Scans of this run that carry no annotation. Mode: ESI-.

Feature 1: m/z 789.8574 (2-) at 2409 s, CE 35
major (>25%) | 772.1984,759.1598
moderate (5-25%) | 781.0565,750.0781,768.1595
minor (<5%) | 1106.5439,763.0237,666.0982,719.5283,601.8448

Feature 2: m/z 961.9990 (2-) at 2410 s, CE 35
major (>25%) | 722.4389,1183.6035,883.4704,1184.5905,723.4973,786.5149
moderate (5-25%) | 704.4063,1165.5166,884.4098,1022.5259,607.3924,1166.7294,787.4865,944.7121,1040.5553,944.0007,705.5123,625.4800

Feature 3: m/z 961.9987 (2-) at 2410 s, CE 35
major (>25%) | 722.4274,1183.5410,883.4965,786.5939
moderate (5-25%) | 1165.5682,1022.4705,607.4821,943.9749,704.4102,1040.5461,625.5648
minor (<5%) | 1119.3907,944.6531,723.4526,1184.6445,510.4669,1280.6055,941.0276

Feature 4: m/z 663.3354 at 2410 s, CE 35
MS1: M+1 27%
major (>25%) | 369.2189,645.3388,238.0847,532.3154
minor (<5%) | 421.3455,241.0422,292.3038,293.3416,256.0794,488.3825,223.0620,601.4059

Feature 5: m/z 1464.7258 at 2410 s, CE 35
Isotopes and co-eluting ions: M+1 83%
major (>25%) | 1434.6578,1446.6705,924.4730
moderate (5-25%) | 1447.6526,1416.6252,903.6066,1078.5466,1021.5795,674.3679,539.3678,1057.5950,907.4661,517.4161,657.3604,1434.0536,1038.5337
minor (<5%) | 1428.5649,693.3420

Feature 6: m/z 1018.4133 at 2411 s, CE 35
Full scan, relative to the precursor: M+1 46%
major (>25%) | 920.4875
moderate (5-25%) | 890.4607,876.5046
minor (<5%) | 902.4087,1000.4830,846.5186

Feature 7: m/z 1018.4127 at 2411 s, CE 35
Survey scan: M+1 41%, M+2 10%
major (>25%) | 920.4597
moderate (5-25%) | 890.4706,876.5038,902.4183
minor (<5%) | 1000.4236

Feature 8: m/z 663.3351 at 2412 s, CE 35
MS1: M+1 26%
major (>25%) | 369.2194,645.3548,238.0941,532.2824
minor (<5%) | 421.2755,256.1791,292.1832,241.0657,601.4792,514.2976

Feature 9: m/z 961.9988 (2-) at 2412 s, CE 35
major (>25%) | 722.4503,1183.5579,883.4752,786.5406
moderate (5-25%) | 1165.5718,1022.4849,607.4324,943.9210,704.4437,1040.6392,1119.5195
minor (<5%) | 1184.7482,1280.6411,625.4329,510.3729,723.3938,941.1831

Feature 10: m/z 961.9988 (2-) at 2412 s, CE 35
major (>25%) | 722.4493,1183.5599,883.4946,1184.5950,723.4722
moderate (5-25%) | 786.5374,884.4920,1022.5210,704.4071,1165.6377,944.2338,607.4424,1166.6520,787.5597,1023.5330,1185.7268,1040.4783,625.4095

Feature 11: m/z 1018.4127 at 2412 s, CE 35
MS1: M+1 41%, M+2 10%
major (>25%) | 920.4723,921.4680
moderate (5-25%) | 890.4492,891.4840,876.4503
minor (<5%) | 902.4651,877.4912,903.5050,1000.4326,1001.3590,348.2073

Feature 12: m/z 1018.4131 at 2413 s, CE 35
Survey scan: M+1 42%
major (>25%) | 920.3989
moderate (5-25%) | 890.4352,876.4667
minor (<5%) | 902.4125,1000.4065

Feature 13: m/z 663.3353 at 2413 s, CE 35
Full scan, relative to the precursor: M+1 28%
major (>25%) | 369.2476,645.3762,238.0783,532.4132
minor (<5%) | 421.3248,241.1517,601.3919,292.2099,256.2131,293.2763,488.2251

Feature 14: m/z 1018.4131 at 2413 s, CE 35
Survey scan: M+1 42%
major (>25%) | 920.4855,921.4641
moderate (5-25%) | 890.4933,891.4790,876.5322,902.4868
minor (<5%) | 877.6290,903.4491,1000.3435,1001.3918

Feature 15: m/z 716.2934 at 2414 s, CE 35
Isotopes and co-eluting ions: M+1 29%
major (>25%) | 587.3360,698.3638,697.5119,586.5984
moderate (5-25%) | 309.2110,472.3143,366.2595,672.3989,666.5603,585.5649,654.4267
minor (<5%) | 489.3834,693.6279,292.1946,676.5479,243.0753,477.2904,671.4810

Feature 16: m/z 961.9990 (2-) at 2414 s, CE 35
major (>25%) | 722.4066,1183.5482,883.4719,1184.5447,723.4415
moderate (5-25%) | 786.5709,884.5156,1022.4836,704.4348,607.3846,1165.5601,1166.6080,787.5770,944.6751,943.9797,1185.6194,1040.5334,705.3646

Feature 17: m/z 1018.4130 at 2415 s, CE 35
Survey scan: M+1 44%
major (>25%) | 921.4657,920.4952
moderate (5-25%) | 891.4613,890.4683,877.5966,903.5768,876.4852
minor (<5%) | 902.5570,1000.3833,1001.4581,348.3074

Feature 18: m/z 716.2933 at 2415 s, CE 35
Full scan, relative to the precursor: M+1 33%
major (>25%) | 587.4890,698.3831
moderate (5-25%) | 586.6989,697.5154,366.2250,309.2359,672.4896,472.3768,654.4260,471.7557
minor (<5%) | 666.5076,292.0933,693.6207,477.3104,489.4162,243.1156,671.5491

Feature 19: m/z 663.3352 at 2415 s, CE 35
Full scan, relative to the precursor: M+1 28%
major (>25%) | 369.2574,645.3893,238.1276,532.3229
moderate (5-25%) | 646.4551,370.2310,533.3768
minor (<5%) | 239.2153,421.3257,292.1432,256.1953,293.3062,223.1012,601.4974,488.3604,241.2152

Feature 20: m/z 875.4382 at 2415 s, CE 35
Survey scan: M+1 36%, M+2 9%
major (>25%) | 831.4207,857.4260
moderate (5-25%) | 813.5463,746.4111,728.4991,702.4925,787.4317,684.3970
minor (<5%) | 629.4708,585.4218,839.5305

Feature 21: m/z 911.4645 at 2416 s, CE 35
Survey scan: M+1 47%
major (>25%) | 893.5202
moderate (5-25%) | 869.5561,894.5018,851.6166,782.6627,876.4185
minor (<5%) | 626.5281,780.5816,762.4213

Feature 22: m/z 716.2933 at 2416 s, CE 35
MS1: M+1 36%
major (>25%) | 587.3432,698.4535
moderate (5-25%) | 366.2396,309.2282,472.1610,697.4819,654.4669,672.5424
minor (<5%) | 666.6331,292.2063,243.1257,477.3566,259.1766,489.3940,671.9012

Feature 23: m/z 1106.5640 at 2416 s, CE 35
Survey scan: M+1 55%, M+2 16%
major (>25%) | 1088.5280
moderate (5-25%) | 719.4276,639.5701
minor (<5%) | 737.4191

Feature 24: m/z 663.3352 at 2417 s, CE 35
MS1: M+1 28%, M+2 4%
major (>25%) | 369.2497,645.3975,238.1172,532.3200
moderate (5-25%) | 646.3913,370.2769,533.3768
minor (<5%) | 421.3590,241.0873,256.1050,239.1944,292.3001,293.2488,223.2128,601.4404

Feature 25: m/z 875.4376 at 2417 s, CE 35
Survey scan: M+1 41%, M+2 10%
major (>25%) | 831.4257,857.4877,813.4464
moderate (5-25%) | 746.5152,728.4555,787.4837,702.4762,684.3808
minor (<5%) | 629.4364,585.2158,839.4409,769.4673,640.4041

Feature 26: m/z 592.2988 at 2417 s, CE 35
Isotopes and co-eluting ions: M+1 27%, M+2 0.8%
major (>25%) | 463.3503
minor (<5%) | 350.3762

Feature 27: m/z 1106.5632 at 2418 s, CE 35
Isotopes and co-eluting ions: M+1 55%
major (>25%) | 1088.5031
moderate (5-25%) | 719.5302
minor (<5%) | 639.4270,737.5109

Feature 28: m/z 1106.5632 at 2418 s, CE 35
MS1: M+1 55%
major (>25%) | 1088.5724,1089.5355
moderate (5-25%) | 719.4170,720.5066,639.4688
minor (<5%) | 737.4113

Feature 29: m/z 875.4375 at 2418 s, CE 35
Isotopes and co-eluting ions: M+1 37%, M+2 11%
major (>25%) | 831.4512,857.4612
moderate (5-25%) | 813.4623,746.5336,728.5151,787.5236,702.4395,684.4887
minor (<5%) | 629.3649,839.5116,769.6187,585.3505,443.3966

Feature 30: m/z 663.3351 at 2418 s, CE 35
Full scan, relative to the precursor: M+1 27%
major (>25%) | 369.2906,645.3797,238.1327,532.3337,646.4245
moderate (5-25%) | 370.2960,533.2708,239.1099
minor (<5%) | 421.2841,404.3952,292.2895,256.2055,293.2811,241.1792,223.1765,422.3731,602.5206

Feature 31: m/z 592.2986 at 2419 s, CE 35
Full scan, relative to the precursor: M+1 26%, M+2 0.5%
major (>25%) | 463.3227
minor (<5%) | 350.3783

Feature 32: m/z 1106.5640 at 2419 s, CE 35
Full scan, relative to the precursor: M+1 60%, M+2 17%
major (>25%) | 1088.5223
moderate (5-25%) | 719.4758,639.4814
minor (<5%) | 737.4962

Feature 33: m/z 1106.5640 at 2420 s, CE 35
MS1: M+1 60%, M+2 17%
major (>25%) | 1088.5427,1089.5413
moderate (5-25%) | 719.4855,639.4647,720.5875
minor (<5%) | 737.4962,640.5974

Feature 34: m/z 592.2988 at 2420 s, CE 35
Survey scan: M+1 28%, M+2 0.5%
major (>25%) | 463.2964
minor (<5%) | 350.3040

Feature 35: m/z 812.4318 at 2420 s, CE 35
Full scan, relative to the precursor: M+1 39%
major (>25%) | 794.4610,793.4546,573.4224,255.1497
moderate (5-25%) | 795.4406,402.3043,682.4323,237.1535,426.3413,630.4284,555.3557,667.5366,552.2667,701.6017,683.5563,384.3191,586.4974
minor (<5%) | 535.3365

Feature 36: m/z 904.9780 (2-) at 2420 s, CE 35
major (>25%) | 608.4157,1183.5532,883.4747
moderate (5-25%) | 786.4870,1165.5490,887.1514,926.5520,511.4604,884.3561
minor (<5%) | 824.3752,1005.4448,382.3229,1184.6033,609.3085,590.3591,1280.6046

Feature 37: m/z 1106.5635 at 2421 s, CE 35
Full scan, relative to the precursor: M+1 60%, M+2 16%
major (>25%) | 1088.5370,1089.4963
moderate (5-25%) | 719.4391,720.4407,639.5104
minor (<5%) | 737.4847

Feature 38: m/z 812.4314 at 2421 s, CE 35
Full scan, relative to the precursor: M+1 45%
major (>25%) | 794.4517,793.4612,573.3931,255.1008
moderate (5-25%) | 402.3539,237.1760,795.5018,426.3918,667.4920,555.3635,682.4839,384.3284,768.5416,701.4363,552.4208,630.3565,750.4951,683.5336

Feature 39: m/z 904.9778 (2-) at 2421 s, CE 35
major (>25%) | 608.3737,1183.5438,883.5038,786.4973
moderate (5-25%) | 1165.5662,887.2990,926.5637,511.4069,1005.5235,1184.6420,884.4200
minor (<5%) | 609.4453,824.3735,590.3604,382.2972,566.5300,908.5420,451.4140

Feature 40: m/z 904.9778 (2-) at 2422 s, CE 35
major (>25%) | 608.3997,1183.5784,883.5278
moderate (5-25%) | 1184.5671,609.4109,786.5035,884.4993,1165.5828,886.9628,787.5613,887.6184,926.5650,1166.6584
minor (<5%) | 382.2181,511.4120,1005.4091,590.4175,908.5577

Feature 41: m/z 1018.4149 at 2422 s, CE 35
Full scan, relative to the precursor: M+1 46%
major (>25%) | 921.4606,922.4550
moderate (5-25%) | 891.5701,892.5872,903.4570,877.6289
minor (<5%) | 878.5669,1001.4146,904.4601,890.7849,1002.4597,877.0110

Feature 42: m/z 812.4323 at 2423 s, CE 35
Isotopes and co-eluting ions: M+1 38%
major (>25%) | 794.4732,573.4698,793.4538,255.1443,402.2128,237.2160
moderate (5-25%) | 426.3345,795.5034,683.5306,682.5006,555.3558,384.3206,667.5950,552.4172,768.6088,535.3790,751.4764,701.5466

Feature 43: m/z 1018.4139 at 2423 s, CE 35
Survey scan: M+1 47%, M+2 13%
major (>25%) | 921.4683,922.4313
moderate (5-25%) | 891.4652,877.5634
minor (<5%) | 903.5179,892.5109,1001.4011,878.5587

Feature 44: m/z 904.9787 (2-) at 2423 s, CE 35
major (>25%) | 608.4312,1183.5945,883.4899,786.5231
moderate (5-25%) | 1184.6011,884.4411,609.4404,1165.6619,886.9691,887.6083,511.4276,787.6563,1166.6702,926.4612
minor (<5%) | 382.2999,1005.5473,591.5131,566.3614

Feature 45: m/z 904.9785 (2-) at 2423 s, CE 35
major (>25%) | 608.3982,1183.5552,883.5305,786.5880
moderate (5-25%) | 887.0511,1165.6011,1184.5374,926.6376,511.4144
minor (<5%) | 1005.4390,590.4247,609.4803,566.2646,884.6054,382.3658,908.5330,824.4241

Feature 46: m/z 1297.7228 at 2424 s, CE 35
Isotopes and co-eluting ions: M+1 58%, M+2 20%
major (>25%) | 1279.6873,1182.6975
moderate (5-25%) | 1280.7181,1262.7146,907.6035
minor (<5%) | 889.5624,436.4329,551.3790,792.6323,533.4453,503.4676

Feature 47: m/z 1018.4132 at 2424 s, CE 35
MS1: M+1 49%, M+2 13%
major (>25%) | 921.4653,922.4448
moderate (5-25%) | 892.5270,891.5237,878.4976,877.5583
minor (<5%) | 904.4849,903.5731,1001.3953,1002.4323,890.6442

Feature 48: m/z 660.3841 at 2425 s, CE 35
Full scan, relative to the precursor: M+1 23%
major (>25%) | 643.4688,626.4832
moderate (5-25%) | 453.3732,546.4626,642.4018
minor (<5%) | 435.4142,618.5404,339.3740,584.5620,243.2068,436.3649,225.0696,268.1953,320.2420,433.2035

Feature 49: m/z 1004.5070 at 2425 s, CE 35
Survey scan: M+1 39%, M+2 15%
major (>25%) | 475.3335,987.4843,986.5597,718.4808,701.3941,771.4961,621.4862
moderate (5-25%) | 823.3958,604.4236,603.3362,779.5602,656.4336,834.5221,493.4187,735.4597,700.5769,969.6335
minor (<5%) | 586.3724

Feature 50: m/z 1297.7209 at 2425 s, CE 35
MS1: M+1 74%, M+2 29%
major (>25%) | 1279.6730,1182.6538
moderate (5-25%) | 1280.7776,1262.7646
minor (<5%) | 907.6055,792.5403,436.4078,889.5525,533.3030,551.3173,503.4856

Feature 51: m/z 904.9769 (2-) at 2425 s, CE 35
major (>25%) | 608.4081,883.5320,1183.5825,786.5219
moderate (5-25%) | 1184.5435,884.5863,609.4938,1165.5671,887.2823,1166.5295,787.6353,511.3762,926.4985,1005.5076
minor (<5%) | 566.4789,382.2970,590.4344,1280.5934

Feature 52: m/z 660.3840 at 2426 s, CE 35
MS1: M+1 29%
major (>25%) | 643.4812,626.4607
moderate (5-25%) | 642.6750,453.3541,546.4810,435.3964,584.4783
minor (<5%) | 625.8193,618.5079,243.1665,436.3505,268.1863,478.3958,461.3881,225.2032,419.3450,582.6175,609.5019

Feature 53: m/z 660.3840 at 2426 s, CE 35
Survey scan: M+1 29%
major (>25%) | 643.4096,626.4011,644.5134
moderate (5-25%) | 627.4760,453.4065,546.4736
minor (<5%) | 618.5424,435.5047,454.4510,547.5543,243.2118,436.5183,268.2088,584.4624,339.2946,225.2175,609.4281,461.3841

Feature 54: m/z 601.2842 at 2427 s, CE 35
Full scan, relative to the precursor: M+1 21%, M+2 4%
major (>25%) | 583.2563
moderate (5-25%) | 468.3422,565.3022,566.3904,548.2225
minor (<5%) | 241.1337,370.1921

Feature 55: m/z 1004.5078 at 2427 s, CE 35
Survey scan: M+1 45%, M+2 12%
major (>25%) | 475.2658,987.4857,986.5621,771.6390,701.4836,718.3281,621.3956
moderate (5-25%) | 823.5214,603.4281,604.3953,656.5032,643.5262,779.5686,770.9839,960.5347,789.4464,700.8434,834.4301

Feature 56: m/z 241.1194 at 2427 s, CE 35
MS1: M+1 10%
major (>25%) | 197.0917

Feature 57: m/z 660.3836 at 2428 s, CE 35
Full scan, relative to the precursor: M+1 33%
major (>25%) | 643.3513,626.4515
moderate (5-25%) | 453.3272,546.4252,618.4296
minor (<5%) | 435.4483,268.1461,436.4318,584.5018,243.1483,339.4213,461.2891,644.2119,433.3476,320.2239,225.1792,609.4807

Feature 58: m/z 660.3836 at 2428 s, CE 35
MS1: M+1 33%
major (>25%) | 643.3919,626.4013,644.4331
moderate (5-25%) | 627.4264,453.3981,546.4600,618.5173
minor (<5%) | 436.3630,435.4113,454.4309,339.3599,243.1993,268.2260,547.5717,584.4489,461.3685,225.1432,609.4523

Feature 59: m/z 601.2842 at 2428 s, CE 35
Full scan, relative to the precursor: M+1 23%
major (>25%) | 583.2976
moderate (5-25%) | 468.3106,565.2660,566.3193
minor (<5%) | 548.3080,241.1758

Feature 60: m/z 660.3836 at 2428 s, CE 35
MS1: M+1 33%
major (>25%) | 644.3494,627.4257,645.4610
moderate (5-25%) | 628.5532,454.3797,547.4755
minor (<5%) | 453.3530,619.4627,548.5327,436.3925,585.4313,437.3774,243.1622,546.5369,455.3899,610.4695,435.4177,620.5366

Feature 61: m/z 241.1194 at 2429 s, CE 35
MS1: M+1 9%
major (>25%) | 197.0945

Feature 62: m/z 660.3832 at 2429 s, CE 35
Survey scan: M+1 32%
major (>25%) | 643.4582,626.4415,644.4225
moderate (5-25%) | 627.4425,453.4107,546.4825,642.5711,436.3813,618.5136
minor (<5%) | 435.3564,339.3866,584.2701,547.5414,454.4908,268.1902,225.1481,243.2893,461.2977

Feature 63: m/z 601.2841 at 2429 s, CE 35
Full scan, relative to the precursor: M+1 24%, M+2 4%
major (>25%) | 583.3326
moderate (5-25%) | 468.3412,565.2703,566.3304
minor (<5%) | 548.1801

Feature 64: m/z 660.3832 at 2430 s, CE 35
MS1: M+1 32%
major (>25%) | 644.4926,627.4406,645.4493
moderate (5-25%) | 628.4634,643.6979,454.3903,547.4612,453.3575,619.5084
minor (<5%) | 436.4123,585.4987,437.3691,548.5954,435.4869,268.1820,455.4560,243.1426,610.4518

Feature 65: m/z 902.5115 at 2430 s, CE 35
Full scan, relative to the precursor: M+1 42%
major (>25%) | 771.5063,885.5496,886.5232,884.6097
moderate (5-25%) | 879.0064,643.4289,829.4761,546.4426,868.3530,626.4765,838.5684,564.3756,872.3638,888.0692,861.6309,660.3246,858.5799,718.9681

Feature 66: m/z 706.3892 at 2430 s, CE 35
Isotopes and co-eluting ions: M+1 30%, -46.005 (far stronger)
major (>25%) | 661.4965
moderate (5-25%) | 691.6113,688.7819,685.4567,687.1638
minor (<5%) | 536.1347,669.5008,336.1528,662.7996,660.4191,590.2643,620.3279

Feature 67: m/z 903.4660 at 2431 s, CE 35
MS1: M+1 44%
major (>25%) | 771.5212,885.4639,886.5994
moderate (5-25%) | 643.4942,861.5634,660.4871,626.4560,789.4860,868.4664,546.4896,867.4895
minor (<5%) | 564.4392,696.4426,869.4603,738.5053,436.4321,851.5168,754.5814

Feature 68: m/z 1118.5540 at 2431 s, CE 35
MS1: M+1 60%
major (>25%) | 989.5602,1100.5416,971.5713
moderate (5-25%) | 950.6168,803.6132,821.5038,559.4137
minor (<5%) | 541.3906,861.6235,674.4373,843.4424,927.6333,577.4091

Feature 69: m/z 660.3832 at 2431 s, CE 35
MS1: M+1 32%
major (>25%) | 644.3488,627.4333,645.4387
moderate (5-25%) | 628.4628,547.4586,454.3753,453.4512
minor (<5%) | 436.3646,626.5841,619.5626,548.5304,437.3781,268.1951,585.4324,462.3792,610.4451,243.1653

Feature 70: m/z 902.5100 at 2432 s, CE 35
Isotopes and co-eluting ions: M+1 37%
major (>25%) | 771.4474,884.5062,885.4152,866.5771,879.2012,883.5204,774.4280,694.6920,643.5105
moderate (5-25%) | 838.5017,868.2346,882.1735,888.2010,829.1065,789.5601,858.6697,886.7120,723.6066

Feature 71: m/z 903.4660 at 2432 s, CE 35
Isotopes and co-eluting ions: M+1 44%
major (>25%) | 771.5125,886.5123,772.5048,885.4969
moderate (5-25%) | 643.5071,887.5078,626.4263,789.5222,861.4957,868.5364,869.4683,564.3678,660.4945,644.5038,546.4339,738.4466,867.5776
minor (<5%) | 436.3851

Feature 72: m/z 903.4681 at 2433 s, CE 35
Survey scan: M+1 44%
major (>25%) | 771.4413,885.4906,886.5110
moderate (5-25%) | 643.4823,626.4708,861.5201,660.5068,789.5074,868.4329,564.5147,546.4338
minor (<5%) | 867.5356,696.5395,436.3021,869.5036,738.5893,754.5499

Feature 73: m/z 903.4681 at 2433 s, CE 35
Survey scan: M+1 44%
major (>25%) | 771.5059,886.4902,772.5106,885.4728
moderate (5-25%) | 643.4671,887.4849,868.5832,644.4514,789.5409,626.4130,660.5170,546.4353,869.5105,861.5398,564.3190,867.5954
minor (<5%) | 738.4279,696.4017

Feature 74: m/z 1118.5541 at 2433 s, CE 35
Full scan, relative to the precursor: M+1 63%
major (>25%) | 989.5457,1100.5298,971.6072
moderate (5-25%) | 950.5421,803.4913,821.4731,559.3257
minor (<5%) | 861.4139,541.4580,843.4574,674.3705,927.5199,577.4685,688.4983

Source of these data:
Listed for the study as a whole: food metagenome, blank sample
Mass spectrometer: LTQ-FT (Thermo Fisher Scientific)
Sample: organism: food metagenome; food: Cheeses (processed)
Project: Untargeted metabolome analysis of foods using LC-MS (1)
